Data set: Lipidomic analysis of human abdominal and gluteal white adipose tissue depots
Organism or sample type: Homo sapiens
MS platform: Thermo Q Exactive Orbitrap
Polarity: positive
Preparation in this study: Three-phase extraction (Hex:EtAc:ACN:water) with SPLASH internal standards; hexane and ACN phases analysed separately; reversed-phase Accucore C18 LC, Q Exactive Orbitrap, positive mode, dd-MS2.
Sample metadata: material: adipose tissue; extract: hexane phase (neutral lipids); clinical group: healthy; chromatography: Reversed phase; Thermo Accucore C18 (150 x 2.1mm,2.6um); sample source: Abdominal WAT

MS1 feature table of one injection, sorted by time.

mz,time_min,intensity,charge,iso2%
1123.0747,26.11,2.8e5,1,-
892.8747,26.11,1.3e5,-,-
1145.0564,26.11,1.2e5,-,-
948.8919,26.16,2.5e5,1,-
840.8190,26.16,1.3e5,-,-
358.2010,26.16,1.1e5,-,-
363.3109,26.16,8.4e4,-,-
1042.9750,26.20,9.1e5,1,43
1037.8890,26.20,7.1e5,1,32
1047.9307,26.20,2.9e5,1,-
1162.0816,26.20,1.2e5,-,-
1171.0661,26.20,1.0e5,-,-
557.4463,26.20,8.5e4,-,-
960.9363,26.25,1.7e5,1,-
1097.0597,26.25,1.6e5,-,-
1000.9664,26.25,1.4e5,-,-
537.3960,26.29,9.5e4,-,-
453.3988,26.29,8.1e4,-,-
951.9161,26.34,6.7e5,1,-
955.8678,26.34,3.4e5,1,25
507.1388,26.34,8.8e4,-,-
862.7497,26.34,8.6e4,-,-
894.8867,26.38,7.6e5,1,22
899.8415,26.38,4.8e5,1,-
895.7163,26.38,1.2e5,-,-
898.7355,26.38,1.2e5,1,-
446.8889,26.38,6.9e4,-,-
1011.8727,26.43,9.5e5,1,30
1063.8871,26.43,1.4e5,-,-
934.9185,26.47,2.2e5,1,-
939.8728,26.47,1.1e5,-,-
257.1364,26.47,7.5e4,-,-
324.2174,26.47,6.8e4,-,-
1030.9751,26.52,7.1e5,1,-
1035.9308,26.52,2.5e5,1,-
974.9494,26.61,9.2e5,1,22
979.9041,26.61,5.1e5,1,-
1177.1217,26.70,1.6e5,1,-
985.8582,26.70,1.2e5,-,-
285.2985,26.70,9.1e4,-,-
